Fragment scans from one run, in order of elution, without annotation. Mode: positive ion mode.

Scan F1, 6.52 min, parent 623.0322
623.031 , 100
540.003 , 91
477.987 , 31
558.015 , 23
475.988 , 19
455.984 , 16
415.968 , 14
393.964 , 13
541.002 , 12
413.967 , 12
351.951 , 8
331.945 , 7
457.977 , 7
269.924 , 5
559.017 , 5
291.925 , 5
289.933 , 5
333.938 , 4

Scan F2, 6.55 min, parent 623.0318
623.032 , 100
540.004 , 79
477.985 , 32
558.016 , 25
475.990 , 18
455.983 , 18
393.962 , 17
413.972 , 13
541.009 , 12
331.944 , 8
415.963 , 8
351.953 , 7
373.956 , 5
457.983 , 5
289.934 , 4
269.923 , 4
353.944 , 4
291.930 , 4

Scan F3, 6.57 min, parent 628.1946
355.061 , 100
223.047 , 50
299.050 , 43
356.061 , 37
284.996 , 32
357.059 , 23
371.092 , 20
359.020 , 18
225.028 , 18
281.037 , 16
266.985 , 13
224.048 , 10
372.092 , 9
285.998 , 9
300.051 , 7
429.082 , 7
341.008 , 7
73.015 , 6
360.019 , 6
297.071 , 6
373.082 , 5
207.015 , 5

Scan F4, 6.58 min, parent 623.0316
623.032 , 100
540.004 , 80
477.982 , 38
558.015 , 26
355.061 , 22
475.988 , 16
455.985 , 16
393.963 , 16
223.047 , 13
413.970 , 12
415.967 , 12
299.049 , 11
541.004 , 10
284.998 , 9
331.942 , 8
225.025 , 8
351.950 , 7
457.976 , 6
359.021 , 5
353.948 , 5
287.934 , 4
371.095 , 4

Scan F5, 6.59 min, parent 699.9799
699.978 , 100
117.065 , 16
175.113 , 12
698.478 , 10
233.159 , 9
389.246 , 7
186.104 , 6
157.082 , 4
447.290 , 4
621.420 , 4
599.503 , 4
115.051 , 4
505.333 , 4
87.015 , 3
81.002 , 3
313.186 , 3
679.472 , 3
291.208 , 3
371.230 , 3
99.051 , 3
215.127 , 3
527.162 , 2

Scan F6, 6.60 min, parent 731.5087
731.510 , 100
117.065 , 2
699.974 , 1
728.494 , 1
699.481 , 1
728.991 , 1
729.498 , 1
133.061 , 1
729.444 , 1
531.458 , 1
375.286 , 1
365.090 , 1
729.985 , 1
236.139 , 1
175.112 , 1
233.149 , 1
365.155 , 1
437.190 , 1
347.090 , 1
232.116 , 1
391.111 , 1
565.370 , 1

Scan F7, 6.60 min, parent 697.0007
175.112 , 100
117.064 , 80
233.157 , 72
157.085 , 45
186.104 , 42
693.456 , 33
389.252 , 29
115.049 , 29
599.497 , 28
291.198 , 27
447.299 , 25
313.189 , 22
429.276 , 21
661.445 , 20
679.466 , 20
505.333 , 20
527.152 , 19
273.176 , 19
255.144 , 18
695.499 , 17
600.510 , 16
204.139 , 16

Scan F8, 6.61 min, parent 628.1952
355.062 , 100
223.048 , 68
299.051 , 54
356.062 , 38
625.420 , 38
285.000 , 35
357.058 , 33
225.025 , 25
371.092 , 22
359.020 , 22
226.030 , 18
266.986 , 17
300.052 , 15
626.419 , 13
285.999 , 13
365.090 , 13
429.081 , 13
281.039 , 12
207.012 , 12
341.010 , 12
167.034 , 10
149.023 , 10

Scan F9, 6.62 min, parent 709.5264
529.457 , 100
365.098 , 63
163.126 , 34
177.145 , 22
205.178 , 21
323.247 , 17
530.455 , 16
231.194 , 16
149.110 , 15
137.109 , 13
319.250 , 13
381.288 , 12
135.094 , 12
123.093 , 12
191.161 , 12
133.062 , 11
95.057 , 11
117.065 , 11
511.450 , 11
109.074 , 10
707.450 , 10
259.229 , 10

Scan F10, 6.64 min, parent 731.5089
731.508 , 100
728.498 , 46
729.000 , 32
729.500 , 21
730.003 , 9
175.113 , 6
365.095 , 5
437.187 , 4
157.099 , 4
117.067 , 3
87.015 , 3
151.124 , 3
313.123 , 3
99.050 , 2
305.163 , 2
591.190 , 2
171.079 , 2
323.167 , 2

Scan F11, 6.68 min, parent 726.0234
175.113 , 100
117.064 , 96
233.160 , 72
186.105 , 42
389.241 , 29
291.202 , 27
244.150 , 23
108.060 , 20
157.087 , 18
331.207 , 18
723.129 , 18
176.117 , 17
505.331 , 17
685.447 , 16
115.048 , 14
215.131 , 14
365.098 , 14
603.411 , 13
447.293 , 13
723.810 , 12
621.426 , 12
723.486 , 11

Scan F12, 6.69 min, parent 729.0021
729.002 , 100
175.112 , 17
117.064 , 15
186.104 , 12
233.158 , 8
157.081 , 8
727.485 , 7
365.101 , 6
447.292 , 6
563.377 , 5
215.128 , 5
389.243 , 5
621.413 , 5
371.229 , 5
685.438 , 4
505.332 , 4
679.456 , 4
529.458 , 4
176.118 , 3
313.185 , 3
603.407 , 3
273.181 , 3

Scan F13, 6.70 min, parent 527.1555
527.156 , 100
365.099 , 32
347.086 , 18
265.087 , 5
297.115 , 5
176.047 , 5
184.964 , 4
281.089 , 4
179.045 , 4
425.244 , 4
465.232 , 4
164.996 , 4
295.109 , 4

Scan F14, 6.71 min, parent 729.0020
729.001 , 100
117.065 , 12
175.112 , 10
727.484 , 8
447.288 , 7
186.106 , 7
233.160 , 6
157.081 , 6
621.420 , 5
313.188 , 4
679.452 , 4
685.433 , 4
215.132 , 4
244.151 , 3
505.333 , 3
81.000 , 3
115.049 , 3
389.246 , 2
563.376 , 2
365.095 , 2
99.053 , 2
390.245 , 2

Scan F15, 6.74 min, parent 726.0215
117.065 , 100
175.112 , 80
389.242 , 43
233.159 , 40
157.082 , 39
447.287 , 27
186.103 , 27
685.431 , 26
99.051 , 22
115.049 , 22
101.070 , 19
108.059 , 18
563.378 , 17
505.329 , 17
255.139 , 15
679.462 , 14
87.013 , 14
215.127 , 13
291.205 , 13
349.245 , 12
313.189 , 12
81.002 , 12

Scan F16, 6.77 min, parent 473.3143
361.184 , 100
305.119 , 44
249.053 , 20
417.249 , 19
362.187 , 18
306.121 , 11
418.251 , 6
363.164 , 2
250.055 , 2
471.322 , 2
132.076 , 1
239.098 , 1
147.093 , 1
123.053 , 1
307.128 , 1

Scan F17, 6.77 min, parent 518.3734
361.183 , 100
417.247 , 55
362.189 , 33
473.312 , 28
305.118 , 27
418.252 , 16
474.315 , 8
306.120 , 5
363.190 , 4
249.051 , 4
145.028 , 3
515.364 , 2
515.431 , 2
419.251 , 2
475.324 , 1
417.188 , 1
83.018 , 1
139.049 , 1
365.105 , 1
217.064 , 1

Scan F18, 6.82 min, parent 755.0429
175.113 , 100
117.065 , 86
186.105 , 61
233.161 , 49
157.083 , 37
365.095 , 36
215.127 , 32
115.050 , 27
99.051 , 26
447.288 , 26
389.247 , 25
737.503 , 20
291.204 , 19
563.377 , 19
621.423 , 18
244.149 , 18
371.234 , 17
679.459 , 16
118.069 , 16
505.330 , 15
506.330 , 15
429.277 , 14

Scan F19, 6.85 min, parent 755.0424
117.065 , 100
175.112 , 82
233.159 , 41
186.105 , 37
157.081 , 34
157.099 , 25
115.048 , 24
563.374 , 21
389.239 , 20
447.291 , 18
99.053 , 18
133.063 , 18
365.101 , 16
621.413 , 15
371.230 , 14
505.330 , 14
313.189 , 14
244.152 , 14
81.001 , 13
331.203 , 13
137.083 , 12
679.465 , 12

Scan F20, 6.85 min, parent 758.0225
758.022 , 100
117.064 , 17
175.112 , 9
186.105 , 9
233.159 , 7
157.081 , 6
756.511 , 6
447.286 , 5
215.128 , 5
313.186 , 5
365.097 , 4
291.205 , 4
389.246 , 4
505.338 , 4
244.150 , 3
679.464 , 3
563.373 , 3
371.229 , 3
331.200 , 2
115.049 , 2
621.413 , 2
255.143 , 2

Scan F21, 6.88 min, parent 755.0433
117.065 , 100
175.114 , 90
233.159 , 74
186.105 , 66
215.127 , 44
389.240 , 41
157.080 , 37
621.415 , 31
157.099 , 28
447.285 , 27
429.277 , 27
244.149 , 26
291.203 , 26
115.049 , 24
331.200 , 23
365.098 , 23
273.171 , 22
505.331 , 22
563.373 , 22
448.292 , 19
738.510 , 19
313.180 , 19

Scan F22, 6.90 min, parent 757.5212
757.520 , 100
117.065 , 16
186.103 , 9
175.113 , 9
737.510 , 7
157.081 , 7
157.100 , 6
233.158 , 5
365.096 , 5
99.053 , 4
447.286 , 4
679.466 , 4
505.333 , 4
115.050 , 3
563.380 , 3
291.205 , 2
215.128 , 2
621.420 , 2
755.478 , 2
389.238 , 2
273.176 , 2
564.400 , 2

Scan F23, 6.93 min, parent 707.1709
707.169 , 100
357.060 , 17
355.062 , 15
356.062 , 14
365.098 , 11
223.048 , 10
299.051 , 8
361.019 , 7
431.081 , 6
301.051 , 6
360.020 , 6
358.055 , 5
225.027 , 5
224.047 , 5
284.996 , 5
149.023 , 4
286.996 , 4
359.021 , 4
341.005 , 4
281.038 , 4
300.053 , 4
283.035 , 4

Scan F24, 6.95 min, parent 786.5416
786.542 , 100
175.113 , 12
117.065 , 12
233.158 , 11
186.105 , 6
365.100 , 4
157.100 , 4
505.334 , 3
157.083 , 3
443.303 , 3
389.241 , 3
313.186 , 3
447.287 , 2
291.203 , 2
563.379 , 2
99.053 , 2
621.422 , 2
784.553 , 2
244.149 , 2
115.050 , 2
331.202 , 2
487.328 , 2

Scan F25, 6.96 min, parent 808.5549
808.554 , 100
175.112 , 17
117.065 , 16
186.103 , 9
365.098 , 8
157.081 , 6
781.547 , 5
99.054 , 5
157.102 , 5
233.158 , 5
389.240 , 4
87.014 , 4
115.048 , 4
81.001 , 3
244.152 , 3
527.151 , 3
505.331 , 3
273.170 , 3
689.218 , 2
366.094 , 2
429.283 , 2
159.120 , 2

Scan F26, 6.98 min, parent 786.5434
786.541 , 100
117.065 , 9
186.104 , 7
233.160 , 7
175.114 , 6
447.287 , 4
365.097 , 3
505.334 , 3
157.078 , 3
563.380 , 3
291.203 , 3
679.462 , 3
389.238 , 2
737.505 , 2
215.128 , 2
157.100 , 2
244.149 , 2
527.160 , 2
115.047 , 2
621.411 , 2
331.201 , 2
118.067 , 1

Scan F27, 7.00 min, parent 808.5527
808.551 , 100
365.093 , 17
233.157 , 16
805.583 , 13
175.110 , 12
117.064 , 12
157.082 , 11
122.070 , 9
806.574 , 8
215.130 , 7
186.103 , 7
527.162 , 7
389.236 , 6
663.449 , 6
118.064 , 6
689.204 , 6
806.414 , 6
166.061 , 5
387.233 , 5
159.116 , 5
285.797 , 5
550.854 , 5

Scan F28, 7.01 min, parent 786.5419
786.541 , 100
117.065 , 8
186.103 , 8
157.081 , 5
447.285 , 4
175.112 , 4
505.330 , 4
233.163 , 3
215.126 , 3
389.245 , 3
331.199 , 3
255.145 , 2
737.505 , 2
621.415 , 2
563.374 , 2
506.334 , 2
679.458 , 2
313.188 , 2
99.054 , 1
365.099 , 1
81.002 , 1
784.576 , 1

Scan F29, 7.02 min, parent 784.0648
175.114 , 100
186.105 , 72
117.064 , 64
781.177 , 60
447.287 , 46
780.843 , 45
233.160 , 41
157.080 , 34
389.245 , 30
781.516 , 30
313.189 , 29
563.380 , 27
679.461 , 27
505.327 , 26
737.507 , 25
157.097 , 25
621.405 , 24
115.049 , 23
206.121 , 23
365.099 , 19
244.149 , 18
99.052 , 16

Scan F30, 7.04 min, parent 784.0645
781.183 , 100
175.112 , 74
117.065 , 70
780.846 , 63
233.159 , 61
365.096 , 46
186.103 , 43
447.290 , 41
781.505 , 37
291.205 , 35
621.417 , 33
563.373 , 31
115.051 , 27
389.241 , 27
505.332 , 26
99.052 , 26
157.079 , 24
244.150 , 23
101.068 , 21
108.059 , 19
737.511 , 17
157.098 , 17

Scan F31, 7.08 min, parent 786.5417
786.540 , 100
365.098 , 30
117.067 , 17
157.099 , 15
175.114 , 12
163.039 , 11
563.375 , 9
157.083 , 8
331.212 , 8
527.156 , 7
325.103 , 7
355.069 , 7
145.028 , 6
137.111 , 6
244.146 , 6
284.805 , 6

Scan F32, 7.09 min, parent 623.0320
540.004 , 100
623.031 , 99
477.985 , 37
558.015 , 28
393.961 , 23
475.990 , 20
415.966 , 16
455.982 , 15
413.971 , 13
331.942 , 12
351.947 , 8
541.009 , 8
559.018 , 7
457.978 , 5
289.928 , 5
391.968 , 5
353.947 , 5
291.925 , 4

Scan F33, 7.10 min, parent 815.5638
815.562 , 100
117.064 , 10
175.112 , 9
365.096 , 7
233.159 , 7
505.330 , 6
186.104 , 6
157.084 , 4
447.293 , 3
215.127 , 3
813.570 , 3
273.172 , 3
679.456 , 3
737.509 , 3
115.049 , 2
389.242 , 2
795.533 , 2
244.147 , 2
99.051 , 2
812.632 , 2
235.143 , 2
255.146 , 2

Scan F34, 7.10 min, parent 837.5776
837.580 , 100
175.113 , 10
365.093 , 7
186.104 , 7
117.066 , 7
157.099 , 6
215.128 , 6
157.081 , 6
505.332 , 5
233.157 , 4
389.244 , 4
835.531 , 4
208.120 , 4
527.164 , 3
313.183 , 3
549.361 , 3
795.551 , 3
99.052 , 3
621.423 , 3
234.158 , 3
679.463 , 3
447.289 , 3

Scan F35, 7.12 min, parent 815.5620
815.562 , 100
175.112 , 8
117.065 , 5
157.080 , 5
365.096 , 5
186.104 , 4
233.159 , 4
795.551 , 3
505.331 , 3
447.282 , 3
679.465 , 3
621.415 , 3
215.128 , 3
255.143 , 2
389.242 , 2
244.154 , 2
99.052 , 2
331.196 , 2
87.013 , 2
737.505 , 2
176.117 , 2
291.201 , 2

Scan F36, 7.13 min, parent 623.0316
623.031 , 100
540.004 , 81
477.985 , 39
558.013 , 26
475.989 , 20
393.965 , 17
455.984 , 14
413.973 , 12
331.945 , 11
415.964 , 10
541.005 , 7
365.101 , 6
289.929 , 6
145.054 , 6
351.950 , 5
457.979 , 5
309.938 , 4
291.928 , 4

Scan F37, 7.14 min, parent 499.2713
499.270 , 100
497.381 , 11
365.095 , 7
497.285 , 6
181.065 , 5
497.335 , 4
223.078 , 4
184.868 , 4
361.121 , 4

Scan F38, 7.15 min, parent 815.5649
815.564 , 100
175.113 , 7
186.104 , 7
117.064 , 6
157.082 , 4
233.161 , 3
365.092 , 3
795.536 , 2
157.100 , 2
447.284 , 2
505.330 , 2
621.415 , 2
115.050 , 2
679.451 , 2
389.248 , 2
737.501 , 2
99.053 , 2
215.128 , 2
563.378 , 2
313.189 , 1
81.002 , 1
206.122 , 1

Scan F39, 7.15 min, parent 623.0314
623.031 , 100
540.005 , 94
477.983 , 34
558.015 , 22
475.989 , 21
413.970 , 17
455.983 , 16
393.964 , 15
415.966 , 12
541.004 , 11
145.052 , 8
351.951 , 7
289.933 , 6
331.941 , 6
395.960 , 5
457.974 , 5
373.957 , 4
365.095 , 4
621.401 , 4

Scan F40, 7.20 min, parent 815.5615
815.562 , 100
365.097 , 10
175.114 , 7
186.105 , 6
505.332 , 5
215.128 , 4
117.064 , 4
795.553 , 4
233.158 , 4
157.083 , 4
99.053 , 3
563.374 , 3
447.286 , 2
389.245 , 2
273.172 , 2
621.415 , 2
813.618 , 2
371.236 , 2
166.068 , 2
81.001 , 2
366.104 , 2
587.541 , 2

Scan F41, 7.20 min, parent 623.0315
623.030 , 100
540.004 , 83
477.987 , 34
558.014 , 27
475.990 , 20
455.981 , 20
393.964 , 16
413.970 , 13
541.005 , 12
415.970 , 11
331.945 , 9
289.931 , 7
365.098 , 7
457.975 , 5
391.965 , 5
351.955 , 5
292.907 , 4
353.946 , 4

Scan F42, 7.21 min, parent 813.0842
365.096 , 100
233.159 , 61
175.111 , 55
117.064 , 53
505.336 , 52
215.127 , 39
186.103 , 38
563.378 , 28
157.103 , 26
164.071 , 26
115.049 , 26
273.171 , 25
203.032 , 23
810.511 , 23
99.052 , 23
737.497 , 23
109.078 , 21
621.406 , 21
206.120 , 20
389.244 , 20
679.452 , 20
133.061 , 19

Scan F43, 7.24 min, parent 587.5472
587.548 , 100
365.093 , 13
527.155 , 12
585.386 , 10
585.723 , 7
528.156 , 3
123.016 , 3
195.080 , 3
190.883 , 2
585.259 , 2
242.922 , 2
585.478 , 2
291.221 , 2
529.401 , 2
325.113 , 1

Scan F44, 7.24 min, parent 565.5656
282.267 , 100
310.300 , 82
327.327 , 27
299.295 , 22
311.304 , 21
283.270 , 18
281.282 , 16
309.315 , 15
565.565 , 10
365.099 , 8
328.329 , 6
563.376 , 5
284.276 , 4
119.061 , 3
300.299 , 3
109.072 , 3
562.404 , 3
127.011 , 2
254.065 , 2
335.177 , 2

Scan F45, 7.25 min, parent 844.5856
844.585 , 100
117.065 , 10
365.097 , 9
175.112 , 5
157.101 , 4
505.326 , 4
157.081 , 4
233.157 , 3
99.054 , 3
447.292 , 3
795.549 , 3
603.420 , 3
503.300 , 3
186.106 , 3
273.180 , 3
176.116 , 3
563.371 , 2
621.427 , 2
291.203 , 2
737.510 , 2
163.043 , 2
115.048 , 2

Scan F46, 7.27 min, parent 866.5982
866.597 , 100
365.098 , 21
527.160 , 17
186.103 , 11
864.564 , 8
175.114 , 8
117.066 , 7
864.238 , 6
389.242 , 5
233.156 , 5
447.284 , 5
157.083 , 5
621.414 , 5
215.129 , 4
863.895 , 4
115.052 , 4
853.594 , 4
184.054 , 4
528.160 , 4
563.376 , 4
863.563 , 3
133.062 , 3

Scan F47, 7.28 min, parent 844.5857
844.585 , 100
117.065 , 7
175.112 , 7
186.104 , 6
233.158 , 6
215.128 , 4
365.098 , 3
563.376 , 3
157.100 , 3
447.286 , 3
795.550 , 3
505.331 , 3
679.452 , 2
115.050 , 2
273.177 , 2
291.204 , 2
118.068 , 2
389.246 , 2
159.119 , 2
783.194 , 1
842.110 , 1
621.424 , 1

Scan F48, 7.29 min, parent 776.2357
355.061 , 100
359.020 , 44
223.047 , 42
299.051 , 41
356.060 , 34
371.094 , 29
429.083 , 20
281.037 , 18
284.996 , 17
341.007 , 16
357.063 , 16
430.082 , 13
297.069 , 12
360.019 , 11
300.055 , 11
266.985 , 11
373.088 , 10
372.095 , 9
445.113 , 9
149.021 , 7
285.995 , 7
225.028 , 7

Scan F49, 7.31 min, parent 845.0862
845.086 , 100
843.577 , 11
117.065 , 7
175.111 , 6
186.105 , 5
365.098 , 4
447.285 , 3
233.162 , 3
157.083 , 3
621.407 , 3
737.504 , 3
215.129 , 3
679.460 , 3
795.541 , 3
115.049 , 2
177.097 , 2
389.243 , 2
448.296 , 2
273.174 , 2
842.607 , 2
487.319 , 2
796.557 , 2

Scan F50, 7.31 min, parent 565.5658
282.266 , 100
310.300 , 96
299.295 , 28
311.302 , 26
283.269 , 20
327.327 , 19
281.283 , 19
309.315 , 17
565.568 , 10
328.330 , 7
300.296 , 6
563.375 , 5
365.099 , 4
312.310 , 3
284.271 , 2
163.042 , 2
562.404 , 1
123.017 , 1

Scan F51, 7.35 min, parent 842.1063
175.112 , 100
117.065 , 97
157.081 , 87
365.097 , 83
186.106 , 79
505.332 , 79
795.547 , 67
233.159 , 58
291.205 , 57
447.285 , 51
176.120 , 47
563.375 , 44
157.103 , 42
621.425 , 40
115.051 , 38
838.886 , 37
839.562 , 37
80.999 , 36
389.248 , 33
839.234 , 32
331.208 , 31
738.513 , 31

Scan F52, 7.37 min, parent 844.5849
844.584 , 100
117.067 , 9
365.098 , 8
233.162 , 6
157.080 , 5
186.104 , 5
563.376 , 5
99.053 , 5
293.192 , 4
115.047 , 4
313.183 , 4
447.284 , 3
175.111 , 3
132.077 , 3
679.457 , 3
621.432 , 3
796.563 , 3
206.121 , 2
225.107 , 2
564.371 , 2
430.808 , 2
331.198 , 2

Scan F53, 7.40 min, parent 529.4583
365.096 , 100
527.156 , 74
104.974 , 31
163.126 , 21
529.458 , 16
347.083 , 16
191.161 , 13
366.100 , 11
149.111 , 11
109.073 , 7
177.142 , 6
151.129 , 6
107.059 , 6
175.128 , 6
135.093 , 5
95.057 , 5
203.160 , 5
105.041 , 5
345.193 , 5
164.127 , 5
231.195 , 5
137.110 , 4

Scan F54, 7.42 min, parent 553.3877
313.169 , 100
551.354 , 46
553.386 , 44
550.624 , 27
314.171 , 21
551.635 , 15
263.180 , 11
315.175 , 7
123.055 , 4
89.033 , 3
264.187 , 3
355.053 , 3

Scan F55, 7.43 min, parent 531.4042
365.098 , 100
104.974 , 27
366.097 , 10
529.460 , 8
528.162 , 7
529.157 , 5
149.112 , 4
192.008 , 4
529.399 , 4
163.131 , 3
123.015 , 3
367.104 , 3
267.106 , 2
83.055 , 2
106.968 , 2
113.044 , 2
345.205 , 2
119.060 , 2
177.003 , 2
291.065 , 2
291.185 , 2

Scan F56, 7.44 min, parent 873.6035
873.605 , 100
365.095 , 14
186.104 , 7
117.064 , 6
233.159 , 5
389.242 , 5
175.113 , 5
366.102 , 4
737.502 , 4
505.333 , 4
99.052 , 3
184.055 , 3
206.123 , 3
157.083 , 3
871.617 , 3
853.585 , 2
215.127 , 2
157.099 , 2
115.049 , 2
563.376 , 2
244.148 , 2
680.467 , 2

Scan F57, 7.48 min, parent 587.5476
587.546 , 100
365.096 , 6
527.158 , 5
585.451 , 2
528.157 , 2
154.060 , 2
247.194 , 2
184.961 , 2
467.294 , 2
146.890 , 2
193.025 , 2
417.033 , 2
437.189 , 2
527.107 , 2
271.952 , 2
582.262 , 2
447.285 , 1
347.099 , 1
583.392 , 1

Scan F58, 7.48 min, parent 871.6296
365.097 , 100
117.064 , 66
186.104 , 59
868.576 , 40
175.112 , 38
527.155 , 30
233.159 , 29
563.378 , 28
273.170 , 26
447.286 , 26
505.334 , 26
157.080 , 25
215.128 , 24
177.100 , 23
366.100 , 22
115.049 , 22
157.100 , 20
244.148 , 20
795.549 , 20
737.492 , 20
679.458 , 20
389.242 , 19

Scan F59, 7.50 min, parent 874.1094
874.108 , 100
365.097 , 10
175.112 , 6
186.105 , 6
117.065 , 5
872.598 , 4
366.098 , 3
215.127 , 3
157.080 , 3
505.334 , 3
273.176 , 2
447.291 , 2
206.124 , 2
244.148 , 2
99.053 , 2
853.591 , 2
184.054 , 2
871.622 , 2
233.160 , 2
795.547 , 2
115.049 , 2
854.581 , 2

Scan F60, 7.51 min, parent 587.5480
587.549 , 100
527.154 , 12
365.100 , 11
121.075 , 2
123.014 , 2
90.947 , 2
133.076 , 2
585.247 , 2
351.131 , 2

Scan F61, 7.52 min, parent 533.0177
365.096 , 100
531.382 , 21
366.101 , 16
282.266 , 13
367.104 , 7
104.972 , 4
531.473 , 4
203.035 , 3
192.009 , 3
347.085 , 2
363.159 , 2
181.064 , 2
530.395 , 2

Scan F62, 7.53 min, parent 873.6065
873.607 , 100
365.099 , 12
117.066 , 6
366.101 , 5
389.241 , 5
157.083 , 5
233.160 , 4
447.293 , 4
527.151 , 4
175.114 , 4
563.375 , 3
871.133 , 3
186.106 , 3
528.158 , 3
184.053 , 2
235.146 , 2
115.047 , 2
621.410 , 2
215.128 , 2
371.226 , 2
81.003 , 2
273.175 , 2

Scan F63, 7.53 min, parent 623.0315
623.031 , 100
540.004 , 91
477.984 , 34
558.016 , 29
393.964 , 24
455.986 , 16
415.964 , 15
475.995 , 13
365.103 , 11
331.941 , 8
478.988 , 7
269.919 , 6
351.951 , 6
414.957 , 6
289.931 , 5
541.000 , 5
353.947 , 5
291.924 , 5
413.972 , 4
290.916 , 4
457.975 , 4
311.930 , 4

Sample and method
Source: Amycolatopsis sp. AA4
Mass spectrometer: impact HD
Method: C18 reversed phase, positive ESI, Q-TOF (impact HD)
Extract: 50% methanol in water
Medium: ISP2 agar
Genome: CP024894
Strain: AA4
Time: 4 days
Title: Amycolatopsis sp AA4 - small dataset
Keywords: Amycolatopsis, Actinobacteria
